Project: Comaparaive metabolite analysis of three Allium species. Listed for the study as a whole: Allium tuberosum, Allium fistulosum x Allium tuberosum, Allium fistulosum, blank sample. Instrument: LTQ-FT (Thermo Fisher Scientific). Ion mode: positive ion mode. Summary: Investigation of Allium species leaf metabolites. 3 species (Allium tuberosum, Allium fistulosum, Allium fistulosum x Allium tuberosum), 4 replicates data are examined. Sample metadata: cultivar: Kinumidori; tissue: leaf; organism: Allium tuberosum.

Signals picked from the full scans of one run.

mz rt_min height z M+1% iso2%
1070.499 25.43 4.3e4 - - -
359.749 25.43 3.0e4 - - -
215.848 25.43 2.6e4 - - -
282.101 25.46 1.1e5 - - -
223.064 25.46 6.2e4 - - -
241.076 25.46 3.5e4 - - -
1070.195 25.46 2.1e4 - - -
459.223 25.49 8.3e4 - - -
805.332 25.49 4.0e4 - - -
359.741 25.49 2.0e4 - - -
460.034 25.49 2.0e4 - - -
436.218 25.52 6.3e4 - - -
476.249 25.52 2.8e4 - - -
195.088 25.52 2.7e4 - - -
269.811 25.52 2.5e4 - - -
431.081 25.55 4.5e4 - - -
178.035 25.55 2.7e4 - - -
539.624 25.55 2.5e4 - - -
473.111 25.55 2.2e4 - - -
378.026 25.55 2.0e4 - - -
369.013 25.58 1.1e5 - - -
757.423 25.58 3.5e4 - - -
895.363 25.64 5.3e4 - - -
178.035 25.64 3.8e4 - - -
810.881 25.64 2.8e4 - - -
463.131 25.67 2.0e4 - - -
818.414 25.67 1.9e4 - - -
807.346 25.70 1.0e5 - - -
445.243 25.70 5.8e4 - - -
872.090 25.70 3.1e4 - - -
593.151 25.70 2.7e4 - - -
198.185 25.70 2.6e4 - - -
810.450 25.70 2.3e4 - - -
376.032 25.70 2.2e4 - - -
571.312 25.73 5.9e4 - - -
643.242 25.73 4.3e4 - - -
623.328 25.73 4.0e4 - - -
399.165 25.73 3.7e4 - - -
606.349 25.73 2.1e4 - - -
495.280 25.76 2.0e4 - - -
223.064 25.79 6.1e4 - - -
142.098 25.82 5.5e4 - - -
377.041 25.82 5.4e4 - - -
514.138 25.82 3.3e4 - - -
378.028 25.82 2.5e4 - - -
436.218 25.85 4.4e4 - - -
369.013 25.88 9.2e4 - - -
446.111 25.88 5.5e4 - - -
610.295 25.88 2.7e4 - - -
418.280 25.91 9.5e4 - - -
386.040 25.91 3.2e4 - - -
1495.699 25.91 2.6e4 - - -
547.276 25.94 2.5e4 - - -
437.238 25.97 6.6e4 - - -
266.233 25.97 3.5e4 - - -
539.179 25.97 2.3e4 - - -
769.386 26.00 2.6e4 - - -
486.270 26.03 8.5e4 - - -
580.166 26.03 4.5e4 1 36 -
462.270 26.06 6.0e4 - - -
224.012 26.09 7.4e4 - - -
461.238 26.09 5.4e4 - - -
281.109 26.12 5.6e4 - - -
142.098 26.12 4.5e4 - - -
442.265 26.12 3.1e4 - - -
810.368 26.12 2.2e4 - - -
525.163 26.15 5.3e4 - - -
223.064 26.21 7.5e4 - - -
242.074 26.21 5.4e4 - - -
610.275 26.21 4.3e4 - - -
505.100 26.21 3.0e4 - - -
534.053 26.27 4.5e4 - - -
325.113 26.27 4.0e4 - - -
381.036 26.27 3.9e4 - - -
589.323 26.30 8.4e4 1 41 -
307.102 26.30 7.4e4 - - -
1079.462 26.30 6.4e4 1 51 -
571.112 26.30 4.2e4 - - -
711.255 26.30 3.0e4 - - -
236.184 26.33 5.0e4 - - -
378.040 26.33 3.6e4 - - -
315.096 26.33 2.2e4 - - -
872.492 26.33 2.2e4 - - -
382.029 26.33 2.1e4 - - -
463.254 26.36 1.3e5 - - -
445.243 26.36 4.8e4 - - -
517.174 26.36 4.5e4 - - -
376.032 26.36 3.1e4 - - -
242.074 26.39 5.7e4 - - -
818.413 26.39 2.2e4 - - -
879.203 26.45 5.5e4 - - -
249.206 26.45 4.7e4 - - -
395.134 26.48 6.5e4 - - -
825.283 26.48 6.2e4 - - -
653.212 26.48 5.5e4 - - -
842.309 26.48 4.9e4 - - -
1021.419 26.48 4.8e4 1 74 -
142.098 26.48 4.8e4 - - -
1016.485 26.48 3.3e4 2 96 -
537.150 26.48 2.2e4 - - -
951.389 26.51 4.6e4 1 56 -
391.284 26.54 2.1e4 - - -
861.265 26.56 1.3e5 1 44 -
472.163 26.56 2.8e4 - - -
540.613 26.59 5.0e4 - - -
382.029 26.59 2.8e4 - - -
810.873 26.59 2.7e4 - - -
224.012 26.61 7.4e4 - - -
411.060 26.61 3.9e4 - - -
417.212 26.61 2.2e4 - - -
486.086 26.64 6.4e4 - - -
481.228 26.64 5.8e4 - - -
142.097 26.64 4.1e4 - - -
242.075 26.64 3.9e4 - - -
810.380 26.67 3.6e4 - - -
224.012 26.70 7.9e4 - - -
491.158 26.70 4.9e4 - - -
454.265 26.70 4.0e4 - - -
198.185 26.70 2.0e4 - - -
207.159 26.73 9.4e4 - - -
252.217 26.73 2.1e4 - - -
269.809 26.73 1.8e4 - - -
239.212 26.76 2.0e4 - - -
215.850 26.79 2.1e4 - - -
481.141 26.79 2.1e4 - - -
872.692 26.82 2.4e4 - - -
224.012 26.86 9.0e4 - - -
810.936 26.86 4.4e4 - - -
539.624 26.86 2.1e4 - - -
242.074 26.89 5.8e4 - - -
236.184 26.92 5.0e4 - - -
266.233 26.92 3.6e4 - - -
185.012 26.92 2.4e4 - - -
359.748 26.92 2.2e4 - - -
419.191 26.92 1.8e4 - - -
514.137 26.95 4.9e4 - - -
264.090 26.95 4.8e4 - - -
436.218 26.95 4.6e4 - - -
226.039 26.95 4.0e4 - - -
142.097 26.95 3.8e4 - - -
325.964 26.95 2.1e4 - - -
223.064 26.98 8.2e4 - - -
301.042 26.98 3.1e4 - - -
215.849 26.98 2.0e4 - - -
243.071 27.01 6.0e4 - - -
605.317 27.01 3.9e4 - - -
557.168 27.01 2.9e4 - - -
659.236 27.04 2.0e4 - - -
223.064 27.11 8.7e4 - - -
437.238 27.11 3.4e4 - - -
539.616 27.11 2.9e4 - - -
949.372 27.14 7.0e4 - - -
559.184 27.14 4.1e4 - - -
610.294 27.14 3.6e4 - - -
810.880 27.14 3.2e4 - - -
603.302 27.14 2.1e4 - - -
469.354 27.17 5.4e4 1 26 -
142.098 27.20 4.7e4 - - -
224.012 27.23 7.3e4 - - -
562.322 27.23 4.1e4 - - -
269.811 27.23 2.0e4 - - -
241.076 27.26 5.4e4 - - -
818.413 27.26 2.2e4 - - -
356.189 27.28 1.4e5 - - -
243.071 27.28 6.8e4 - - -
586.322 27.37 1.2e5 1 33 -
818.914 27.37 2.8e4 - - -
893.346 27.40 9.8e4 1 41 -
242.074 27.40 5.7e4 - - -
236.184 27.40 4.4e4 - - -
872.091 27.40 2.6e4 - - -
562.322 27.43 7.3e4 - - -
605.317 27.46 4.0e4 - - -
872.493 27.46 2.2e4 - - -
301.042 27.49 4.7e4 - - -
506.098 27.49 1.9e4 - - -
242.078 27.55 2.5e4 - - -
558.586 27.55 2.3e4 - - -
376.032 27.55 2.2e4 - - -
1495.712 27.55 1.9e4 - - -
460.127 27.58 4.2e4 - - -
810.884 27.58 3.3e4 - - -
382.029 27.58 2.6e4 - - -
578.310 27.58 1.8e4 - - -
226.039 27.61 6.6e4 - - -
463.131 27.61 3.3e4 - - -
185.012 27.65 6.6e4 - - -
325.964 27.65 4.6e4 - - -
242.074 27.68 5.7e4 - - -
503.249 27.68 4.9e4 - - -
378.040 27.68 3.1e4 - - -
630.312 27.71 1.4e5 1 26 -
606.312 27.71 3.8e4 - - -
1102.603 27.74 9.1e4 - - -
589.322 27.74 6.5e4 - - -
1103.573 27.74 3.2e4 - - -
347.085 27.74 3.0e4 - - -
315.087 27.74 2.4e4 - - -
818.915 27.74 1.9e4 - - -
142.098 27.77 3.6e4 - - -
